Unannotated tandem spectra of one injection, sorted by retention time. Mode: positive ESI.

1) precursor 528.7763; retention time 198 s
- 126.1248 | 1
- 161.1318 | 1
- 255.2122 | 1
- 416.3550 | 2
- 417.3537 | 1
- 456.2101 | 1
- 457.2076 | 7
- 457.7104 | 3
- 458.2117 | 1
- 519.7644 | 3
- 520.2654 | 3
- 520.7604 | 2
- 521.2729 | 1
- 528.7737 | 100

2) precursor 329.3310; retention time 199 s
- 98.0580 | 5
- 102.0871 | 6
- 112.1118 | 100
- 113.1132 | 9
- 127.1107 | 9
- 129.1357 | 21
- 146.9715 | 6
- 177.0468 | 9
- 184.1712 | 41
- 185.1861 | 6
- 198.1856 | 6
- 238.2185 | 13
- 239.0589 | 6
- 253.2281 | 6
- 255.2495 | 55
- 256.2405 | 12
- 272.0833 | 9
- 304.0374 | 5
- 312.2932 | 5
- 327.3242 | 8
- 329.3293 | 71

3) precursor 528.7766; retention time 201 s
- 145.0520 | 1
- 161.1335 | 1
- 255.2176 | 1
- 416.3568 | 2
- 417.3560 | 1
- 447.7440 | 1
- 457.2077 | 5
- 457.7115 | 2
- 458.2101 | 1
- 462.7597 | 1
- 519.2623 | 1
- 519.7665 | 3
- 520.2693 | 4
- 520.7595 | 1
- 521.2626 | 1
- 528.7748 | 100

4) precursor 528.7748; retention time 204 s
- 124.1111 | 1
- 147.1140 | 1
- 161.1347 | 1
- 255.2125 | 1
- 416.3558 | 2
- 417.3543 | 1
- 456.1951 | 1
- 457.2088 | 6
- 457.7057 | 3
- 458.2070 | 1
- 462.7495 | 1
- 519.2543 | 1
- 519.7660 | 3
- 520.2662 | 4
- 520.7634 | 1
- 521.2663 | 1
- 528.7739 | 100

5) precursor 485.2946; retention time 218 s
- 158.0779 | 5
- 209.1359 | 7
- 226.1687 | 4
- 227.1581 | 5
- 319.2454 | 17
- 320.2462 | 5
- 337.2558 | 52
- 338.2594 | 10
- 412.2849 | 100
- 413.2898 | 33
- 414.2946 | 8
- 430.2955 | 25
- 431.2940 | 5
- 448.3102 | 6
- 470.2855 | 8

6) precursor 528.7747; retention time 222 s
- 97.0297 | 1
- 126.1372 | 1
- 159.1108 | 1
- 161.1352 | 1
- 165.1290 | 1
- 175.1524 | 1
- 329.0897 | 1
- 416.3491 | 3
- 417.3556 | 1
- 448.0745 | 1
- 448.2437 | 1
- 453.7325 | 1
- 454.2350 | 1
- 457.2055 | 7
- 457.7094 | 5
- 458.2176 | 1
- 462.7460 | 1
- 470.7259 | 1
- 505.4491 | 1
- 514.2394 | 1
- 518.7642 | 1
- 519.2602 | 1
- 519.7625 | 6
- 520.2585 | 4
- 520.7618 | 2
- 521.2650 | 2
- 528.7717 | 100

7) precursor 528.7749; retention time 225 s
- 107.0859 | 1
- 125.1172 | 1
- 126.1225 | 1
- 145.0478 | 1
- 149.1284 | 1
- 161.1333 | 1
- 255.2126 | 1
- 345.7143 | 1
- 416.3538 | 2
- 417.3688 | 1
- 448.2530 | 1
- 456.2047 | 1
- 457.2038 | 6
- 457.7039 | 4
- 458.2111 | 2
- 462.2136 | 1
- 519.2519 | 1
- 519.7634 | 5
- 520.2635 | 4
- 520.7564 | 1
- 521.2652 | 1
- 528.7712 | 100

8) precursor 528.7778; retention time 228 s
- 97.0283 | 1
- 107.0517 | 1
- 114.0911 | 1
- 115.0385 | 1
- 123.1197 | 1
- 133.0965 | 1
- 145.0508 | 1
- 161.1313 | 2
- 255.2117 | 1
- 265.0415 | 1
- 267.1003 | 1
- 329.0923 | 1
- 373.1803 | 1
- 374.4498 | 1
- 390.9722 | 1
- 416.3575 | 3
- 417.3555 | 1
- 453.7321 | 1
- 456.2042 | 1
- 456.7144 | 1
- 457.2082 | 7
- 457.7101 | 6
- 458.2090 | 2
- 463.2475 | 1
- 474.5087 | 1
- 483.2601 | 1
- 499.2338 | 2
- 511.7597 | 1
- 515.0963 | 1
- 519.2673 | 1
- 519.7636 | 4
- 520.2595 | 5
- 520.7613 | 2
- 521.2448 | 1
- 528.7744 | 100

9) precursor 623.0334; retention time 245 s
- 125.9914 | 5
- 204.9831 | 6
- 243.9433 | 5
- 245.9381 | 12
- 246.9281 | 5
- 247.9309 | 7
- 248.9763 | 9
- 254.9293 | 5
- 267.9436 | 10
- 269.9440 | 6
- 274.9340 | 5
- 287.9524 | 10
- 289.9496 | 10
- 290.9300 | 9
- 291.9435 | 5
- 292.9304 | 6
- 329.9686 | 7
- 331.9544 | 17
- 333.9599 | 5
- 351.9673 | 11
- 352.9445 | 5
- 353.9548 | 8
- 393.9722 | 29
- 413.9768 | 15
- 415.9661 | 13
- 455.9824 | 14
- 457.9826 | 6
- 475.9886 | 23
- 477.9876 | 38
- 478.9805 | 7
- 528.7733 | 16
- 529.2809 | 5
- 540.0040 | 100
- 541.0051 | 9
- 558.0126 | 32
- 623.0309 | 74

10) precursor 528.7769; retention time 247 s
- 115.0790 | 1
- 123.0565 | 1
- 135.1122 | 1
- 145.0512 | 1
- 161.1330 | 1
- 163.0588 | 1
- 245.0986 | 1
- 247.0370 | 1
- 255.2139 | 1
- 265.0942 | 1
- 325.0628 | 1
- 335.4113 | 1
- 366.0125 | 1
- 416.3557 | 3
- 417.3615 | 1
- 447.7518 | 1
- 456.2052 | 1
- 456.6985 | 1
- 457.2079 | 5
- 457.7130 | 3
- 457.8976 | 1
- 458.7009 | 1
- 462.7444 | 1
- 463.2526 | 1
- 511.2744 | 1
- 517.1501 | 1
- 519.2505 | 1
- 519.7681 | 2
- 520.2726 | 2
- 520.7626 | 2
- 521.7240 | 1
- 528.7744 | 100

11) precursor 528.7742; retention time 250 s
- 95.0422 | 1
- 115.0345 | 1
- 127.0343 | 1
- 145.0518 | 1
- 147.1123 | 1
- 161.1376 | 1
- 213.1677 | 1
- 276.1190 | 1
- 283.9984 | 1
- 304.1309 | 1
- 347.0999 | 1
- 400.1403 | 1
- 405.1801 | 1
- 414.3286 | 1
- 416.3548 | 2
- 444.0278 | 1
- 455.1749 | 1
- 456.1927 | 1
- 457.2067 | 7
- 457.7089 | 7
- 458.2090 | 1
- 458.7125 | 1
- 467.1579 | 1
- 483.2154 | 1
- 518.7657 | 1
- 519.2633 | 1
- 519.7670 | 2
- 520.2695 | 5
- 520.7546 | 2
- 521.2567 | 1
- 526.8316 | 1
- 527.2612 | 1
- 528.7742 | 100

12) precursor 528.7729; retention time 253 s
- 96.0766 | 1
- 97.0631 | 1
- 105.0695 | 1
- 114.0868 | 1
- 143.0886 | 1
- 147.1155 | 1
- 161.1352 | 1
- 164.1399 | 1
- 173.1291 | 1
- 229.0225 | 1
- 255.2099 | 1
- 405.4109 | 1
- 416.3503 | 4
- 417.3559 | 1
- 421.9668 | 1
- 447.7484 | 1
- 455.1961 | 1
- 456.1779 | 1
- 457.2070 | 10
- 457.7047 | 3
- 458.2042 | 3
- 459.2332 | 1
- 462.7527 | 1
- 463.2637 | 1
- 490.2469 | 1
- 491.1223 | 1
- 511.2325 | 1
- 518.7665 | 1
- 519.2642 | 1
- 519.5497 | 1
- 519.7724 | 6
- 520.2651 | 5
- 520.7711 | 1
- 521.2900 | 1
- 522.0664 | 1
- 528.7749 | 100

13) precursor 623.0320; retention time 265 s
- 125.9919 | 6
- 212.9160 | 7
- 229.9216 | 5
- 245.9390 | 10
- 246.9232 | 7
- 247.9350 | 9
- 267.9466 | 12
- 269.9467 | 7
- 272.9380 | 6
- 287.9509 | 10
- 288.9301 | 9
- 289.9457 | 12
- 290.9339 | 10
- 291.9417 | 6
- 311.9566 | 7
- 329.9624 | 16
- 331.9543 | 12
- 333.9534 | 7
- 351.9586 | 16
- 352.9477 | 9
- 353.9562 | 6
- 373.9639 | 11
- 391.9711 | 10
- 393.9735 | 29
- 395.9687 | 7
- 411.9787 | 11
- 413.9801 | 12
- 415.9732 | 17
- 455.9881 | 27
- 475.9969 | 19
- 477.9885 | 39
- 478.9802 | 10
- 540.0044 | 100
- 541.0074 | 12
- 558.0134 | 42
- 623.0311 | 93

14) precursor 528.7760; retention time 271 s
- 124.1180 | 1
- 253.2020 | 2
- 255.2114 | 2
- 400.1656 | 2
- 403.8081 | 2
- 416.3599 | 2
- 417.3695 | 1
- 444.2791 | 2
- 452.2375 | 1
- 457.2086 | 14
- 457.7054 | 5
- 458.2165 | 3
- 462.7509 | 4
- 479.1378 | 1
- 485.6986 | 2
- 519.7620 | 9
- 520.2595 | 4
- 520.7710 | 3
- 521.2657 | 2
- 521.3676 | 3
- 528.7731 | 100

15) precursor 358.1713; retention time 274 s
- 93.0699 | 10
- 98.9727 | 8
- 114.0264 | 9
- 118.0285 | 24
- 120.0245 | 8
- 121.1050 | 8
- 131.0029 | 32
- 138.0251 | 13
- 147.0296 | 31
- 149.0112 | 32
- 156.0374 | 52
- 158.9997 | 14
- 167.0308 | 13
- 170.9966 | 11
- 177.0134 | 11
- 191.0304 | 10
- 195.0162 | 10
- 201.0125 | 12
- 203.0302 | 16
- 213.0112 | 9
- 217.0424 | 9
- 219.0503 | 10
- 228.0597 | 67
- 233.0343 | 20
- 234.0424 | 8
- 237.0562 | 16
- 261.0235 | 27
- 269.1053 | 11
- 277.1419 | 100
- 279.0422 | 15
- 293.0573 | 63
- 311.0723 | 25
- 317.1807 | 40
- 322.0516 | 10
- 335.1928 | 36
- 349.1642 | 20

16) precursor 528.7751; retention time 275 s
- 113.0163 | 2
- 156.0314 | 2
- 161.1264 | 2
- 237.0434 | 2
- 321.0685 | 2
- 358.1701 | 8
- 358.6632 | 4
- 359.1752 | 1
- 359.6744 | 3
- 395.8415 | 2
- 398.9421 | 2
- 416.3569 | 4
- 447.7521 | 3
- 453.1864 | 2
- 456.2086 | 2
- 457.2101 | 7
- 457.7051 | 4
- 458.2009 | 4
- 486.7666 | 3
- 492.7621 | 2
- 499.1931 | 2
- 504.9408 | 2
- 509.9385 | 2
- 519.7647 | 4
- 520.2703 | 3
- 521.2692 | 3
- 528.7711 | 100

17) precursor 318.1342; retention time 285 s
- 95.0856 | 5
- 148.1451 | 6
- 252.2737 | 26
- 254.2941 | 6
- 255.2917 | 10
- 256.2746 | 5
- 264.2716 | 24
- 265.2622 | 6
- 270.2775 | 26
- 271.2896 | 7
- 282.2792 | 100
- 283.2849 | 33
- 300.2899 | 72
- 301.2936 | 14
- 316.3168 | 4

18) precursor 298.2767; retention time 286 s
- 91.0515 | 7
- 95.0852 | 4
- 104.1046 | 5
- 134.1213 | 5
- 148.1423 | 6
- 234.2211 | 5
- 250.2513 | 27
- 251.2539 | 9
- 252.2762 | 6
- 262.2556 | 16
- 263.2478 | 5
- 280.2631 | 100
- 281.2744 | 15
- 296.1682 | 5

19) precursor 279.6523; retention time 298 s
- 86.0905 | 14
- 97.9795 | 9
- 98.9801 | 12
- 104.1044 | 35
- 110.9697 | 11
- 112.9916 | 24
- 118.9230 | 14
- 124.9993 | 73
- 128.9843 | 12
- 131.0023 | 19
- 132.9797 | 11
- 136.9324 | 38
- 139.0321 | 42
- 143.0050 | 12
- 149.0207 | 18
- 150.0340 | 15
- 154.9404 | 43
- 162.9507 | 56
- 165.0153 | 10
- 166.0633 | 20
- 171.0305 | 11
- 172.9492 | 14
- 181.0243 | 16
- 184.0744 | 100
- 185.0748 | 9
- 190.9664 | 16
- 192.0917 | 9
- 192.9585 | 12
- 198.9676 | 17
- 209.0844 | 13
- 216.9817 | 25
- 228.9753 | 11
- 240.1017 | 49
- 241.1106 | 12
- 250.1173 | 13
- 257.1062 | 12

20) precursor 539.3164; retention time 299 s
- 146.9798 | 12
- 337.2764 | 28
- 359.2586 | 6
- 483.2494 | 58
- 484.2593 | 5
- 509.7789 | 4
- 537.3026 | 100
- 539.3143 | 14

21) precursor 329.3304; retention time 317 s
- 112.1115 | 100
- 113.1113 | 7
- 127.1092 | 5
- 129.1369 | 13
- 148.1423 | 7
- 184.1715 | 28
- 198.1889 | 6
- 212.2057 | 4
- 238.2103 | 4
- 255.2438 | 51
- 256.2499 | 6
- 312.3071 | 6
- 329.3294 | 78

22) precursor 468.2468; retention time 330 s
- 95.0857 | 7
- 107.0802 | 8
- 112.9995 | 20
- 134.9833 | 11
- 168.9661 | 7
- 169.0276 | 19
- 209.0154 | 13
- 242.9911 | 7
- 245.2220 | 7
- 250.1579 | 5
- 263.2358 | 7
- 296.3000 | 7
- 327.2945 | 10
- 336.9745 | 4
- 337.2750 | 100
- 338.2751 | 32
- 339.2843 | 7
- 355.2275 | 7
- 359.2456 | 9
- 377.2609 | 30
- 405.1413 | 5
- 411.0133 | 5
- 439.2245 | 9
- 453.2368 | 10

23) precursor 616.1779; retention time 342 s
- 135.1148 | 4
- 158.0475 | 4
- 303.1599 | 3
- 311.1967 | 5
- 330.0010 | 3
- 393.9639 | 3
- 439.8823 | 4
- 521.2269 | 3
- 555.1700 | 6
- 557.1627 | 50
- 558.1654 | 15
- 559.1714 | 6
- 603.6006 | 4
- 614.1829 | 6
- 616.1774 | 100

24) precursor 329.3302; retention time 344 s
- 112.1109 | 100
- 113.1218 | 7
- 127.1100 | 16
- 129.1451 | 9
- 184.1680 | 30
- 238.2172 | 11
- 255.2434 | 73
- 256.2436 | 5
- 272.2573 | 6
- 311.3237 | 8
- 312.3021 | 22
- 329.3306 | 94

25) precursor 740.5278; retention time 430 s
- 100.1332 | 33
- 170.1342 | 31
- 303.2296 | 21
- 467.6560 | 33
- 468.6606 | 76
- 507.7010 | 50
- 571.8161 | 100
- 603.8933 | 23
- 604.9092 | 68
- 625.8781 | 55
- 627.8832 | 28
- 630.9493 | 34
- 641.8183 | 38
- 701.8403 | 25
- 737.9943 | 35

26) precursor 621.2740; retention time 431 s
- 394.2084 | 5
- 446.4850 | 4
- 447.4858 | 7
- 474.4909 | 8
- 475.5005 | 10
- 478.2817 | 6
- 501.5232 | 5
- 533.5747 | 28
- 534.5802 | 11
- 540.3323 | 13
- 558.3510 | 6
- 561.5871 | 100
- 562.5898 | 34
- 563.5944 | 9
- 589.5967 | 6
- 590.6003 | 5
- 593.6333 | 43
- 594.6390 | 15

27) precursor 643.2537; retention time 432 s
- 223.2809 | 28
- 533.6989 | 100
- 537.5405 | 49
- 566.5760 | 47
- 640.6808 | 31

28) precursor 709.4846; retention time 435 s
- 93.0661 | 8
- 95.0835 | 9
- 107.0859 | 18
- 109.0981 | 9
- 112.9999 | 5
- 119.0854 | 6
- 121.0996 | 14
- 123.1177 | 11
- 131.0880 | 6
- 133.0998 | 9
- 134.9815 | 21
- 135.1145 | 11
- 149.1286 | 7
- 163.1502 | 6
- 169.0311 | 8
- 243.2074 | 6
- 261.2251 | 17
- 263.2327 | 14
- 335.2621 | 12
- 337.2744 | 25
- 338.2771 | 6
- 429.2311 | 6
- 447.2448 | 6
- 541.4622 | 8
- 573.4883 | 21
- 574.4996 | 7
- 575.4915 | 12
- 576.4965 | 9
- 577.5211 | 10
- 578.5114 | 9
- 595.4695 | 21
- 596.4768 | 7
- 597.4848 | 100
- 598.4899 | 52
- 599.4980 | 45
- 600.5044 | 15

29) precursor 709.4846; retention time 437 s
- 91.0496 | 8
- 95.0856 | 22
- 97.0950 | 5
- 105.0690 | 9
- 109.1032 | 7
- 112.9993 | 18
- 121.1032 | 8
- 122.1033 | 5
- 131.0802 | 5
- 133.1016 | 10
- 134.9807 | 19
- 169.0243 | 8
- 173.1266 | 5
- 243.2046 | 5
- 245.2238 | 6
- 261.2238 | 15
- 263.2373 | 21
- 335.2560 | 14
- 337.2751 | 29
- 338.2866 | 8
- 430.2375 | 7
- 451.2257 | 7
- 453.2380 | 5
- 541.4640 | 5
- 573.4832 | 31
- 574.4872 | 11
- 575.4912 | 14
- 576.4966 | 10
- 577.5116 | 6
- 591.4450 | 5
- 595.4636 | 30
- 596.4716 | 10
- 597.4846 | 100
- 598.4864 | 47
- 599.4955 | 45
- 600.5043 | 8

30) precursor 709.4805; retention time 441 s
- 91.0502 | 8
- 93.0673 | 9
- 95.0820 | 11
- 107.0872 | 5
- 109.1006 | 8
- 112.9990 | 9
- 119.0836 | 9
- 121.1004 | 11
- 133.1007 | 9
- 134.9818 | 11
- 147.1194 | 8
- 149.1278 | 5
- 159.1113 | 5
- 169.0253 | 5
- 261.2183 | 23
- 263.2368 | 16
- 313.2663 | 5
- 317.2438 | 9
- 335.2613 | 12
- 337.2737 | 30
- 429.2392 | 5
- 447.2522 | 8
- 451.2178 | 6
- 453.2290 | 7
- 573.4876 | 18
- 574.4922 | 13
- 575.4952 | 19
- 577.5164 | 12
- 578.5239 | 5
- 595.4711 | 19
- 596.4738 | 10
- 597.4848 | 100
- 598.4902 | 43
- 599.4968 | 34
- 600.5112 | 7
- 706.5148 | 6

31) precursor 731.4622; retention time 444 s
- 93.0696 | 9
- 95.0775 | 9
- 101.0699 | 9
- 109.1031 | 5
- 113.0028 | 9
- 133.1012 | 6
- 134.9824 | 37
- 152.9997 | 8
- 163.1144 | 7
- 184.0773 | 10
- 277.1787 | 19
- 385.2448 | 7
- 449.1964 | 8
- 451.2232 | 9
- 453.2473 | 16
- 454.2315 | 5
- 471.2365 | 8
- 597.4885 | 58
- 598.4899 | 32
- 599.4946 | 43
- 600.5082 | 24
- 601.5110 | 10
- 602.5449 | 6
- 603.5279 | 18
- 619.4705 | 100
- 620.4658 | 47
- 621.4810 | 19
- 637.4828 | 8
- 639.4980 | 11
- 711.4918 | 9
- 712.5240 | 7
- 729.4738 | 33
- 731.4557 | 22

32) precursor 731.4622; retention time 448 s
- 91.0558 | 12
- 93.0700 | 19
- 95.0843 | 11
- 109.0992 | 17
- 119.0856 | 13
- 134.9826 | 24
- 135.1199 | 12
- 147.1160 | 9
- 156.9632 | 11
- 159.1235 | 12
- 184.0726 | 10
- 233.2308 | 9
- 263.2361 | 14
- 301.2141 | 21
- 336.2814 | 9
- 429.2299 | 14
- 439.8162 | 8
- 451.2232 | 31
- 452.2260 | 8
- 453.2474 | 15
- 454.2279 | 13
- 469.2214 | 11
- 473.2071 | 15
- 597.4878 | 70
- 598.4962 | 30
- 599.5010 | 33
- 600.5145 | 14
- 603.5325 | 12
- 619.4705 | 100
- 620.4800 | 36
- 621.4812 | 15
- 622.4834 | 12
- 637.4833 | 10
- 728.4858 | 8
- 729.4510 | 39
- 731.4626 | 25

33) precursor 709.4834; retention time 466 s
- 91.0516 | 7
- 93.0673 | 10
- 95.0842 | 14
- 105.0642 | 9
- 107.0840 | 9
- 109.0993 | 15
- 113.0012 | 17
- 119.0872 | 14
- 121.1043 | 8
- 131.0876 | 9
- 134.9828 | 13
- 135.1129 | 10
- 137.1342 | 5
- 169.0274 | 9
- 245.2256 | 6
- 260.2409 | 6
- 261.2248 | 18
- 263.2364 | 16
- 317.2488 | 12
- 335.2559 | 15
- 337.2688 | 21
- 429.2289 | 6
- 453.2335 | 6
- 541.4470 | 5
- 542.4604 | 6
- 573.4836 | 20
- 574.4938 | 8
- 575.4968 | 9
- 576.5112 | 7
- 577.5236 | 11
- 595.4661 | 15
- 596.4772 | 6
- 597.4873 | 100
- 598.4883 | 49
- 599.5001 | 30
- 600.4944 | 10

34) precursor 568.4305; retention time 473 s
- 105.0668 | 38
- 107.0846 | 34
- 109.0959 | 18
- 119.0856 | 77
- 121.1019 | 27
- 131.0847 | 24
- 133.1004 | 40
- 135.1135 | 18
- 143.0852 | 37
- 145.1005 | 100
- 147.1166 | 25
- 157.1015 | 45
- 159.1162 | 42
- 169.1041 | 22
- 171.1146 | 32
- 173.1325 | 24
- 181.0983 | 17
- 183.1152 | 36
- 185.1321 | 29
- 195.1168 | 27
- 196.1239 | 22
- 197.1339 | 49
- 199.1492 | 23
- 207.1179 | 26
- 209.1340 | 51
- 211.1499 | 40
- 223.1478 | 25
- 237.1644 | 21
- 251.1806 | 19
- 263.1815 | 20
- 265.1951 | 18
- 297.2229 | 21
- 323.2364 | 31
- 338.2599 | 38
- 430.3236 | 34
- 476.3651 | 18

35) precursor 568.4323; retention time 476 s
- 93.0682 | 22
- 105.0675 | 23
- 107.0825 | 24
- 109.0971 | 24
- 119.0851 | 100
- 121.0988 | 20
- 131.0847 | 49
- 133.1006 | 22
- 143.0849 | 30
- 145.1012 | 99
- 157.1044 | 40
- 159.1148 | 26
- 171.1201 | 28
- 173.1359 | 37
- 183.1164 | 45
- 185.1337 | 24
- 195.1181 | 40
- 197.1329 | 41
- 207.1228 | 22
- 208.1279 | 21
- 209.1354 | 69
- 210.1401 | 26
- 211.1513 | 54
- 213.1619 | 21
- 223.1485 | 34
- 224.1568 | 24
- 237.1652 | 26
- 239.1819 | 31
- 255.1792 | 20
- 265.2008 | 22
- 323.2370 | 29
- 338.2623 | 57
- 430.3209 | 31
- 476.3726 | 33
- 477.3661 | 21
- 568.4287 | 32

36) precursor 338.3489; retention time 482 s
- 91.0511 | 10
- 93.0683 | 29
- 95.0818 | 61
- 98.0983 | 10
- 100.0735 | 32
- 101.0756 | 9
- 107.0846 | 45
- 109.0999 | 24
- 111.0833 | 35
- 114.0913 | 51
- 121.1011 | 38
- 123.1126 | 9
- 125.0983 | 20
- 128.1076 | 32
- 135.1167 | 41
- 139.1116 | 13
- 149.1327 | 15
- 219.2107 | 12
- 226.2253 | 7
- 240.2414 | 7
- 247.2445 | 10
- 251.2400 | 10
- 254.2590 | 8
- 261.2601 | 9
- 265.2562 | 10
- 268.2687 | 11
- 279.2714 | 9
- 282.2847 | 9
- 294.3161 | 7
- 296.3268 | 46
- 297.3343 | 13
- 303.3062 | 93
- 304.3079 | 24
- 320.3321 | 14
- 321.3169 | 100
- 322.3237 | 17

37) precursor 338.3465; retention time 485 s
- 91.0496 | 7
- 93.0681 | 21
- 95.0836 | 26
- 96.0802 | 7
- 100.0731 | 12
- 101.0763 | 9
- 107.0865 | 47
- 109.1008 | 17
- 111.1134 | 28
- 114.0923 | 25
- 121.1012 | 25
- 125.0950 | 16
- 135.1155 | 30
- 136.1201 | 8
- 149.1343 | 12
- 156.1378 | 14
- 163.1473 | 8
- 212.2051 | 14
- 224.2161 | 7
- 226.2156 | 9
- 233.2395 | 12
- 240.2460 | 13
- 251.2330 | 9
- 254.2654 | 10
- 265.2518 | 13
- 268.2667 | 22
- 280.3070 | 10
- 294.3203 | 9
- 296.3325 | 32
- 297.3377 | 10
- 303.3060 | 57
- 304.3076 | 15
- 320.3300 | 9
- 321.3179 | 46
- 322.3160 | 10
- 338.3430 | 100

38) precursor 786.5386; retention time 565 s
- 122.0973 | 26
- 123.0922 | 44
- 124.0885 | 100
- 125.0893 | 13
- 327.0889 | 7
- 383.1449 | 11
- 439.2094 | 22
- 440.2021 | 5
- 495.2688 | 86
- 496.2733 | 17
- 497.2788 | 5
- 551.3307 | 57
- 552.3344 | 29
- 553.3394 | 8
- 607.3926 | 31
- 608.4050 | 17
- 663.4549 | 5

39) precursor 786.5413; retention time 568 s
- 122.0965 | 16
- 123.0924 | 28
- 124.0878 | 100
- 125.0866 | 14
- 126.1015 | 4
- 327.0820 | 4
- 383.1386 | 7
- 439.2053 | 23
- 440.2106 | 6
- 495.2665 | 64
- 496.2743 | 20
- 551.3317 | 47
- 552.3329 | 17
- 607.3891 | 18
- 608.4012 | 12
- 663.4572 | 5

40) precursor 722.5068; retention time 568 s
- 327.0854 | 5
- 383.1442 | 11
- 439.2055 | 32
- 440.2086 | 10
- 495.2680 | 100
- 496.2729 | 34
- 497.2697 | 7
- 551.3307 | 76
- 552.3349 | 30
- 553.3379 | 8
- 607.3908 | 40
- 608.3959 | 15
- 663.4490 | 6
- 664.4619 | 5
- 685.4401 | 38
- 686.4424 | 7

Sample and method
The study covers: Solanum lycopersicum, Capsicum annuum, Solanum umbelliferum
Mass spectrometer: micrOTOF-Q II
Sample: extract: ethyl acetate:methanol:water 2:2:1
Project: 3D Nightshades MTQ
Keywords: Plant, Metabolomics, Untargeted Metabolomics, GNPS, Nightshade
